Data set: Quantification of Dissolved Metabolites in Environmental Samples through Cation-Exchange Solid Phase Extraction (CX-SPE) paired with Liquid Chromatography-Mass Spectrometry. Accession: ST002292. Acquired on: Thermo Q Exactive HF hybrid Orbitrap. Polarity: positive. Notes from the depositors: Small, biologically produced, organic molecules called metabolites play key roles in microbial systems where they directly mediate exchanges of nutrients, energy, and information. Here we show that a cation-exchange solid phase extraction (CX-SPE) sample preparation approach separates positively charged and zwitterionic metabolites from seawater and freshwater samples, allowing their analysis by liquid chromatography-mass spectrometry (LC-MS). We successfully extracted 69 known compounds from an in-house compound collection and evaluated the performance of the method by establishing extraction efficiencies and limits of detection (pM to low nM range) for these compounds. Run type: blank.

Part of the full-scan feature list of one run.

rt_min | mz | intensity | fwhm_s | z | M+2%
1.68 | 207.159 | 3.7e5 | 8 | - | -
1.68 | 217.107 | 2.6e5 | 8 | - | -
1.68 | 205.123 | 2.6e5 | 10 | - | -
1.68 | 240.196 | 2.2e5 | 14 | - | -
1.68 | 232.170 | 2.0e5 | 16 | 1 | -
1.68 | 236.165 | 1.5e5 | 25 | - | -
1.68 | 225.095 | 1.4e5 | 11 | - | -
1.68 | 322.122 | 1.4e5 | 6 | - | -
1.68 | 371.195 | 1.4e5 | 11 | - | -
1.68 | 257.234 | 1.3e5 | 11 | - | -
1.68 | 192.139 | 1.2e5 | 27 | - | -
1.70 | 144.138 | 5.3e5 | 8 | 1 | -
1.70 | 149.060 | 1.6e5 | 9 | - | -
1.70 | 101.097 | 1.5e5 | 6 | - | -
1.71 | 163.133 | 1.0e7 | 7 | 1 | -
1.71 | 180.160 | 1.7e6 | 7 | 1 | -
1.71 | 107.071 | 1.4e6 | 7 | 1 | 3
1.71 | 89.060 | 6.3e5 | 7 | - | -
1.71 | 130.087 | 2.6e5 | 8 | - | -
1.71 | 142.123 | 2.2e5 | 17 | - | -
1.71 | 208.191 | 1.9e5 | 7 | - | -
1.73 | 178.123 | 2.1e5 | 91 | - | -
1.73 | 210.185 | 2.1e5 | 14 | - | -
1.73 | 197.100 | 1.7e5 | 10 | - | -
1.73 | 248.165 | 1.5e5 | 17 | - | -
1.73 | 185.115 | 1.4e5 | 7 | - | -
1.74 | 191.107 | 3.8e5 | 9 | - | -
1.74 | 222.149 | 2.5e5 | 11 | - | -
1.74 | 230.175 | 1.6e5 | 7 | - | -
1.74 | 250.180 | 1.3e5 | 21 | - | -
1.74 | 246.149 | 1.2e5 | 24 | - | -
1.74 | 520.334 | 1.2e5 | 14 | - | -
1.74 | 244.134 | 1.2e5 | 25 | - | -
1.76 | 171.149 | 6.1e6 | 9 | 1 | -
1.76 | 244.191 | 4.3e5 | 9 | 1 | 12
1.76 | 130.123 | 1.6e5 | 9 | - | -
1.77 | 226.180 | 9.0e5 | 9 | 1 | -
1.77 | 73.066 | 3.3e5 | 8 | - | -
1.77 | 229.203 | 3.3e5 | 9 | - | -
1.79 | 196.170 | 6.7e6 | 11 | 1 | 1
1.79 | 254.223 | 4.5e5 | 11 | 1 | -
1.79 | 198.186 | 3.1e5 | 12 | 1 | -
1.79 | 476.307 | 2.8e5 | 12 | 1 | -
1.79 | 149.117 | 2.7e5 | 6 | - | -
1.79 | 302.244 | 2.2e5 | 8 | 1 | -
1.79 | 214.180 | 2.2e5 | 17 | - | -
1.79 | 274.274 | 2.1e5 | 132 | - | -
1.79 | 209.100 | 1.8e5 | 12 | - | -
1.79 | 183.102 | 1.4e5 | 9 | - | -
1.79 | 153.091 | 1.4e5 | 12 | - | -
1.79 | 262.144 | 1.3e5 | 32 | - | -
1.79 | 150.092 | 1.3e5 | 12 | - | -
1.79 | 189.091 | 1.3e5 | 16 | - | -
1.80 | 242.223 | 1.5e5 | 10 | - | -
1.82 | 194.154 | 7.6e5 | 12 | 1 | -
1.82 | 179.064 | 3.7e5 | 8 | - | -
1.82 | 200.165 | 3.3e5 | 12 | 1 | -
1.82 | 204.139 | 2.9e5 | 14 | - | -
1.82 | 172.133 | 2.5e5 | 11 | - | -
1.82 | 163.112 | 2.1e5 | 10 | - | -
1.82 | 122.097 | 1.8e5 | 25 | - | -
1.82 | 109.102 | 1.4e5 | 14 | - | -
1.83 | 184.170 | 1.9e7 | 10 | 1 | 1
1.83 | 432.281 | 7.3e5 | 11 | 1 | -
1.83 | 193.144 | 4.4e5 | 6 | - | -
1.83 | 187.076 | 3.4e5 | 9 | 1 | -
1.83 | 156.139 | 3.1e5 | 9 | - | -
1.83 | 238.180 | 2.2e5 | 13 | - | -
1.83 | 176.107 | 1.9e5 | 20 | - | -
1.83 | 161.060 | 1.9e5 | 10 | - | -
1.83 | 238.202 | 1.6e5 | 6 | - | -
1.83 | 210.170 | 1.2e5 | 7 | - | -
1.83 | 336.181 | 1.2e5 | 53 | - | -
1.85 | 388.255 | 1.4e6 | 10 | 1 | -
1.85 | 182.154 | 1.1e6 | 10 | 1 | -
1.85 | 215.053 | 2.6e5 | 10 | - | -
1.85 | 158.097 | 1.7e5 | 9 | - | -
1.85 | 286.157 | 1.2e5 | 13 | - | -
1.85 | 216.160 | 1.2e5 | 7 | - | -
1.87 | 139.076 | 1.0e6 | 7 | 1 | -
1.87 | 135.102 | 6.3e5 | 6 | - | -
1.87 | 135.081 | 3.6e5 | 10 | - | -
1.87 | 208.134 | 3.1e5 | 13 | - | -
1.87 | 186.149 | 2.7e5 | 11 | - | -
1.88 | 302.197 | 1.7e6 | 7 | 1 | -
1.88 | 149.096 | 6.2e5 | 10 | 1 | -
1.88 | 206.118 | 2.1e5 | 16 | - | -
1.88 | 195.125 | 1.8e5 | 7 | - | -
1.88 | 224.165 | 1.2e5 | 18 | - | -
1.90 | 344.228 | 2.2e6 | 9 | 1 | 3
1.90 | 327.202 | 3.3e5 | 9 | 1 | -
1.90 | 165.113 | 2.3e5 | 6 | - | -
1.90 | 190.123 | 2.2e5 | 16 | - | -
1.90 | 168.139 | 2.1e5 | 13 | - | -
1.90 | 239.139 | 1.2e5 | 113 | - | -
1.91 | 173.060 | 2.7e6 | 8 | 1 | -
1.91 | 180.139 | 7.3e5 | 12 | 1 | 11
1.91 | 188.107 | 3.5e5 | 12 | - | -
1.91 | 162.092 | 2.7e5 | 11 | - | -
1.91 | 212.165 | 2.6e5 | 17 | - | -
1.91 | 144.081 | 1.3e5 | 11 | - | -
1.94 | 166.087 | 7.9e5 | 8 | 1 | -
1.96 | 300.202 | 2.6e6 | 8 | 1 | 2
1.96 | 283.175 | 1.4e6 | 8 | 1 | -
1.96 | 187.144 | 2.7e5 | 8 | - | -
1.96 | 210.149 | 2.2e5 | 16 | 1 | -
1.96 | 219.057 | 1.6e5 | 6 | - | -
1.96 | 125.060 | 1.4e5 | 7 | - | -
1.96 | 121.065 | 1.2e5 | 6 | - | -
1.96 | 124.112 | 1.2e5 | 12 | - | -
2.00 | 184.134 | 5.8e5 | 10 | 1 | -
2.00 | 354.099 | 2.9e5 | 205 | - | -
2.00 | 148.076 | 2.3e5 | 8 | - | -
2.00 | 226.090 | 1.4e5 | 8 | - | -
2.00 | 456.074 | 1.4e5 | 7 | - | -
2.02 | 317.128 | 8.7e5 | 6 | 1 | -
2.02 | 244.986 | 2.4e5 | 6 | - | -
2.02 | 428.276 | 2.3e5 | 30 | 1 | -
2.02 | 167.107 | 1.6e5 | 9 | - | -
2.02 | 257.153 | 1.4e5 | 84 | - | -
2.03 | 166.123 | 7.4e5 | 10 | 1 | -
2.03 | 296.046 | 5.2e5 | 249 | - | -
2.03 | 343.296 | 1.4e5 | 18 | - | -
2.03 | 192.102 | 1.2e5 | 17 | - | -
2.05 | 239.149 | 5.1e6 | 6 | 1 | 2
2.05 | 256.176 | 1.8e6 | 6 | 1 | -
2.05 | 194.118 | 3.6e5 | 26 | - | -
2.05 | 284.207 | 2.7e5 | 6 | - | -
2.05 | 453.344 | 2.2e5 | 16 | - | -
2.05 | 273.058 | 1.2e5 | 6 | - | -
2.05 | 298.155 | 1.2e5 | 5 | - | -
2.07 | 100.076 | 1.3e6 | 6 | 1 | -
2.07 | 80.050 | 4.1e5 | 10 | - | -
2.08 | 140.107 | 1.2e6 | 7 | 1 | -
2.08 | 117.103 | 4.9e5 | 8 | - | -
2.10 | 174.092 | 2.6e5 | 13 | - | -
2.10 | 174.113 | 1.2e5 | 8 | - | -
2.13 | 114.092 | 6.4e6 | 7 | 1 | -
2.13 | 126.092 | 3.5e5 | 7 | - | -
2.13 | 198.149 | 2.0e5 | 26 | - | -
2.13 | 112.076 | 1.7e5 | 19 | - | -
2.14 | 195.123 | 5.9e6 | 7 | 1 | -
2.14 | 194.064 | 6.5e5 | 9 | 1 | -
2.14 | 240.181 | 4.5e5 | 7 | 1 | -
2.14 | 152.107 | 4.1e5 | 18 | 1 | -
2.14 | 133.086 | 1.8e5 | 7 | - | -
2.14 | 157.076 | 1.7e5 | 9 | - | -
2.14 | 402.234 | 1.4e5 | 7 | 1 | -
2.14 | 89.060 | 1.4e5 | 7 | - | -
2.14 | 164.107 | 1.4e5 | 15 | - | -
2.14 | 177.112 | 1.2e5 | 7 | - | -
2.16 | 212.149 | 7.1e5 | 7 | 1 | -
2.16 | 303.113 | 3.9e5 | 6 | 1 | -
2.16 | 230.970 | 1.6e5 | 6 | - | -
2.17 | 138.092 | 7.8e5 | 19 | 1 | -
2.17 | 145.076 | 2.3e5 | 8 | - | -
2.17 | 183.149 | 1.2e5 | 9 | - | -
2.17 | 165.103 | 1.2e5 | 27 | - | -
2.19 | 125.071 | 4.3e5 | 19 | - | -
2.19 | 214.050 | 2.2e5 | 7 | 1 | -
2.19 | 200.071 | 1.8e5 | 9 | - | -
2.20 | 155.118 | 1.4e5 | 8 | - | -
2.20 | 180.066 | 1.3e5 | 7 | - | -
2.20 | 257.027 | 1.3e5 | 5 | - | -
2.22 | 160.076 | 2.3e6 | 11 | 1 | -
2.22 | 146.060 | 4.5e5 | 7 | 1 | -
2.22 | 254.118 | 1.4e5 | 8 | - | -
2.22 | 131.061 | 1.3e5 | 5 | - | -
2.24 | 227.176 | 6.2e5 | 7 | 1 | -
2.24 | 124.076 | 5.5e5 | 9 | - | -
2.24 | 358.208 | 2.6e5 | 5 | - | -
2.24 | 239.139 | 2.5e5 | 8 | - | -
2.24 | 158.118 | 2.5e5 | 7 | - | -
2.24 | 285.229 | 2.4e5 | 6 | - | -
2.24 | 202.087 | 1.8e5 | 6 | - | -
2.24 | 132.102 | 1.8e5 | 7 | - | -
2.24 | 188.071 | 1.5e5 | 8 | - | -
2.24 | 269.160 | 1.4e5 | 6 | - | -
2.24 | 245.139 | 1.3e5 | 4 | - | -
2.25 | 166.087 | 3.6e6 | 5 | 1 | -
2.25 | 110.061 | 6.0e5 | 6 | - | -
2.25 | 140.034 | 5.5e5 | 5 | - | -
2.25 | 180.102 | 5.3e5 | 5 | - | -
2.25 | 122.024 | 2.4e5 | 5 | - | -
2.25 | 232.097 | 2.2e5 | 6 | - | -
2.25 | 220.097 | 2.1e5 | 6 | - | -
2.25 | 211.144 | 2.0e5 | 5 | - | -
2.25 | 156.102 | 1.8e5 | 12 | - | -
2.25 | 168.102 | 1.5e5 | 9 | - | -
2.25 | 187.144 | 1.3e5 | 4 | - | -
2.27 | 151.097 | 2.6e6 | 4 | 1 | -
2.27 | 152.071 | 2.0e6 | 4 | 1 | -
2.27 | 174.055 | 1.3e6 | 4 | 1 | -
2.27 | 168.123 | 9.9e5 | 4 | - | -
2.27 | 246.113 | 6.1e5 | 4 | - | -
2.27 | 196.155 | 4.1e5 | 4 | - | -
2.27 | 228.123 | 3.9e5 | 5 | - | -
2.27 | 314.182 | 3.6e5 | 5 | - | -
2.27 | 217.107 | 2.8e5 | 4 | - | -
2.27 | 439.122 | 2.7e5 | 5 | 1 | -
2.27 | 89.060 | 2.6e5 | 4 | - | -
2.27 | 190.086 | 2.5e5 | 4 | - | -
2.27 | 421.093 | 2.5e5 | 6 | 1 | -
2.27 | 199.108 | 2.3e5 | 6 | - | -
2.27 | 197.129 | 2.3e5 | 5 | - | -
2.27 | 88.040 | 2.1e5 | 4 | - | -
2.27 | 206.081 | 2.1e5 | 6 | - | -
2.27 | 194.081 | 2.0e5 | 4 | - | -
2.27 | 280.176 | 2.0e5 | 5 | - | -
2.27 | 130.087 | 2.0e5 | 7 | - | -
2.27 | 174.113 | 1.9e5 | 4 | - | -
2.27 | 191.070 | 1.9e5 | 4 | - | -
2.27 | 208.097 | 1.7e5 | 8 | - | -
2.27 | 363.238 | 1.7e5 | 5 | - | -
2.27 | 218.081 | 1.6e5 | 4 | - | -
2.27 | 224.092 | 1.6e5 | 6 | - | -
2.27 | 150.076 | 1.5e5 | 4 | - | -
2.27 | 154.086 | 1.5e5 | 6 | - | -
2.27 | 196.097 | 1.5e5 | 6 | - | -
2.27 | 224.129 | 1.5e5 | 5 | - | -
2.27 | 320.186 | 1.5e5 | 5 | - | -
2.27 | 421.111 | 1.4e5 | 5 | - | -
2.27 | 210.113 | 1.4e5 | 6 | - | -
2.27 | 190.061 | 1.3e5 | 3 | - | -
2.27 | 198.113 | 1.2e5 | 6 | - | -
2.27 | 186.113 | 1.2e5 | 6 | - | -
2.28 | 124.087 | 2.8e6 | 5 | 1 | 2
2.28 | 125.082 | 1.0e6 | 6 | 1 | -
2.28 | 138.055 | 4.4e5 | 6 | - | -
2.28 | 98.072 | 3.7e5 | 7 | - | -
2.28 | 144.102 | 2.6e5 | 7 | - | -
2.28 | 456.148 | 2.2e5 | 5 | 1 | -
2.28 | 225.134 | 1.7e5 | 5 | - | -
2.28 | 187.108 | 1.7e5 | 7 | - | -
2.28 | 119.061 | 1.7e5 | 13 | - | -
2.28 | 380.174 | 1.6e5 | 7 | - | -
2.28 | 135.097 | 1.6e5 | 7 | - | -
2.28 | 206.139 | 1.5e5 | 5 | - | -
2.28 | 330.264 | 1.4e5 | 6 | - | -
2.30 | 171.113 | 2.1e6 | 562 | 1 | -
2.30 | 170.118 | 3.4e5 | 7 | - | -
2.30 | 109.076 | 3.4e5 | 173 | - | -
2.30 | 188.128 | 2.2e5 | 7 | - | -
2.30 | 253.128 | 1.9e5 | 5 | - | -
2.30 | 225.208 | 1.8e5 | 51 | - | -
2.30 | 142.123 | 1.4e5 | 7 | - | -
2.31 | 95.061 | 3.5e6 | 220 | 1 | -
2.31 | 246.182 | 1.7e5 | 6 | - | -
2.33 | 110.072 | 2.9e5 | 150 | 1 | -
2.33 | 656.254 | 1.2e5 | 25 | - | -
2.42 | 445.166 | 8.8e5 | 33 | 1 | 8
2.45 | 111.056 | 1.8e5 | 189 | - | -
2.47 | 75.056 | 2.8e5 | 56 | - | -
2.48 | 62.061 | 1.5e5 | 328 | - | -
2.51 | 172.076 | 2.1e6 | 29 | - | -
2.53 | 125.082 | 2.8e5 | 6 | - | -
2.56 | 96.045 | 1.4e6 | 11 | 1 | -
2.59 | 173.079 | 2.7e5 | 30 | - | -
2.61 | 89.072 | 1.3e5 | 24 | - | -
2.64 | 202.180 | 9.0e5 | 22 | 1 | -
2.65 | 367.094 | 1.0e7 | 832 | - | -
2.65 | 309.041 | 2.0e6 | 375 | - | -
2.65 | 382.131 | 2.2e5 | 201 | - | -
2.67 | 102.092 | 2.9e5 | 101 | - | -
2.73 | 146.060 | 1.8e5 | 22 | - | -
2.80 | 116.107 | 1.2e5 | 16 | - | -
2.80 | 123.056 | 1.2e5 | 22 | - | -
2.87 | 233.915 | 1.9e5 | 7 | - | -
2.87 | 252.940 | 1.4e5 | 7 | - | -
2.87 | 370.963 | 1.2e5 | 13 | - | -
2.89 | 144.982 | 1.6e6 | 12 | 1 | 48
2.89 | 411.990 | 6.0e5 | 12 | 1 | 47
2.89 | 429.016 | 6.0e5 | 13 | 1 | 50
2.89 | 147.055 | 4.1e5 | 27 | 1 | -
2.89 | 162.009 | 4.0e5 | 12 | - | -
2.89 | 456.027 | 2.9e5 | 13 | 1 | 44
2.89 | 353.936 | 2.7e5 | 13 | - | -
2.89 | 235.913 | 1.6e5 | 7 | - | -
2.89 | 173.071 | 1.6e5 | 36 | - | -
2.89 | 397.974 | 1.5e5 | 12 | - | -
2.89 | 164.007 | 1.5e5 | 13 | - | -
2.89 | 250.942 | 1.4e5 | 7 | - | -
2.89 | 355.935 | 1.2e5 | 12 | - | -
2.95 | 96.045 | 7.4e5 | 16 | - | -
2.95 | 97.040 | 1.8e5 | 14 | - | -
3.01 | 69.045 | 6.1e5 | 11 | 1 | -
3.11 | 130.087 | 2.0e5 | 35 | - | -
3.12 | 120.056 | 8.1e5 | 16 | 1 | -
3.12 | 125.082 | 4.2e5 | 44 | - | -
3.19 | 124.040 | 3.4e5 | 9 | - | -
3.20 | 239.176 | 5.6e5 | 34 | 1 | -
3.26 | 105.045 | 1.2e5 | 8 | - | -
3.33 | 109.076 | 2.5e5 | 68 | - | -
3.39 | 121.040 | 2.3e5 | 42 | - | -
3.44 | 124.040 | 4.6e5 | 16 | - | -
3.45 | 105.045 | 1.2e5 | 13 | - | -
3.47 | 150.113 | 1.7e5 | 17 | - | -
3.48 | 139.050 | 1.8e5 | 45 | - | -
3.55 | 120.056 | 2.9e6 | 15 | 1 | -
3.62 | 125.082 | 4.3e5 | 108 | - | -
3.62 | 147.055 | 1.3e5 | 21 | - | -
3.62 | 479.119 | 1.2e5 | 14 | - | -
3.64 | 171.085 | 3.1e6 | 17 | 1 | -
3.64 | 153.074 | 1.9e6 | 16 | 1 | -
3.64 | 170.101 | 1.9e5 | 17 | - | -
3.73 | 176.001 | 2.7e5 | 5 | - | -
3.73 | 154.080 | 1.5e5 | 13 | - | -
3.75 | 124.040 | 5.9e5 | 23 | 1 | -
3.75 | 172.091 | 1.8e5 | 10 | - | -
3.79 | 75.056 | 2.7e5 | 29 | - | -
3.86 | 75.056 | 3.1e5 | 234 | - | -
3.90 | 150.113 | 1.5e6 | 6 | 1 | -
3.90 | 111.092 | 3.7e5 | 6 | 1 | -
3.90 | 117.074 | 1.9e5 | 18 | - | -
3.90 | 132.102 | 1.7e5 | 6 | - | -
3.95 | 116.071 | 3.2e6 | 19 | - | -
3.95 | 98.061 | 2.0e5 | 22 | - | -
4.00 | 258.170 | 1.7e5 | 10 | 1 | -
4.01 | 444.380 | 1.8e5 | 357 | - | -
4.19 | 110.061 | 2.9e5 | 23 | 1 | -
4.25 | 105.045 | 1.2e5 | 16 | - | -
4.26 | 60.045 | 3.0e5 | 33 | - | -
4.31 | 115.087 | 3.8e5 | 24 | 1 | -
4.33 | 102.092 | 2.4e5 | 174 | 1 | -
4.51 | 340.084 | 2.2e5 | 734 | - | -
4.55 | 136.051 | 1.3e5 | 16 | - | -
4.58 | 91.030 | 2.8e5 | 455 | - | -
4.69 | 128.954 | 1.4e5 | 23 | - | -
4.70 | 109.076 | 2.5e5 | 44 | - | -
4.70 | 112.062 | 2.3e5 | 14 | - | -
4.70 | 93.041 | 1.6e5 | 619 | - | -
4.77 | 99.056 | 2.3e5 | 23 | - | -
4.91 | 105.045 | 1.2e5 | 7 | - | -
5.05 | 383.218 | 3.2e5 | 455 | - | -
5.08 | 97.042 | 1.2e5 | 16 | - | -
5.09 | 96.045 | 2.6e7 | 17 | 1 | -
5.13 | 404.078 | 1.5e5 | 15 | - | -
5.16 | 136.062 | 1.3e5 | 24 | - | -
5.19 | 107.967 | 3.8e5 | 20 | - | -
5.19 | 400.245 | 2.1e5 | 422 | - | -
5.19 | 268.015 | 1.5e5 | 327 | - | -
5.20 | 250.988 | 2.2e6 | 346 | 1 | -
5.20 | 265.004 | 1.9e5 | 324 | - | -
5.20 | 530.143 | 1.5e5 | 22 | 1 | -
5.22 | 117.114 | 8.0e5 | 19 | - | -
5.22 | 180.109 | 5.7e5 | 18 | 1 | -
5.22 | 319.055 | 3.4e5 | 22 | 1 | -
5.22 | 257.152 | 1.8e5 | 19 | - | -
5.22 | 404.033 | 1.4e5 | 18 | - | -
5.26 | 189.066 | 1.2e5 | 18 | - | -
5.30 | 100.113 | 1.5e5 | 89 | - | -
5.44 | 174.137 | 2.3e5 | 19 | 1 | -
5.45 | 128.131 | 1.6e5 | 17 | - | -
5.63 | 163.050 | 2.2e5 | 29 | 1 | -
5.82 | 368.099 | 6.2e5 | 793 | - | -
5.82 | 136.051 | 3.1e5 | 18 | - | -
5.83 | 125.082 | 4.0e5 | 97 | - | -
6.04 | 441.271 | 2.0e5 | 377 | - | -
6.40 | 61.040 | 3.1e5 | 12 | - | -
6.47 | 109.076 | 2.8e5 | 99 | - | -
6.55 | 136.051 | 2.9e5 | 19 | - | -
6.55 | 62.061 | 1.7e5 | 59 | - | -
6.56 | 139.050 | 2.8e5 | 17 | - | -
6.62 | 125.071 | 1.8e5 | 211 | - | -
6.64 | 446.169 | 1.5e5 | 36 | - | -
6.72 | 85.077 | 3.8e5 | 4 | - | -
6.72 | 188.092 | 3.0e5 | 21 | - | -
6.72 | 103.087 | 1.6e5 | 4 | - | -
6.78 | 60.045 | 3.5e5 | 74 | - | -
6.83 | 318.123 | 1.4e5 | 14 | 1 | -
6.84 | 60.045 | 3.3e5 | 4 | - | -
6.86 | 88.076 | 2.1e5 | 67 | - | -
6.86 | 245.981 | 1.6e5 | 14 | - | -
6.86 | 287.008 | 1.2e5 | 13 | - | -
6.87 | 423.183 | 6.0e5 | 522 | - | -
6.87 | 457.069 | 1.5e5 | 16 | - | -
6.89 | 125.082 | 3.7e5 | 17 | - | -
6.90 | 109.076 | 3.3e5 | 48 | - | -
6.90 | 225.208 | 1.7e5 | 120 | - | -
6.97 | 60.045 | 3.7e5 | 10 | - | -
7.04 | 125.082 | 3.3e5 | 5 | - | -
7.04 | 128.954 | 1.5e5 | 107 | - | -
7.06 | 118.123 | 1.5e5 | 24 | - | -
7.11 | 60.045 | 4.2e5 | 5 | - | -
7.11 | 128.954 | 1.7e5 | 7 | - | -
7.11 | 100.113 | 1.5e5 | 35 | - | -
7.18 | 62.061 | 2.4e5 | 38 | - | -
7.20 | 60.058 | 3.1e5 | 427 | - | -
7.26 | 127.073 | 7.0e5 | 14 | 1 | -
7.26 | 118.087 | 2.6e5 | 419 | - | -
7.28 | 125.082 | 3.0e5 | 21 | - | -
7.28 | 412.390 | 1.2e5 | 5 | - | -
7.37 | 60.045 | 4.5e5 | 16 | - | -
7.42 | 130.159 | 2.4e5 | 74 | - | -
7.46 | 60.058 | 4.1e5 | 23 | - | -
7.46 | 88.076 | 2.1e5 | 85 | - | -
7.50 | 60.045 | 5.9e5 | 8 | - | -
7.54 | 100.937 | 1.2e5 | 15 | - | -
7.57 | 100.113 | 1.7e5 | 53 | - | -
7.59 | 181.011 | 8.5e7 | 17 | 1 | -
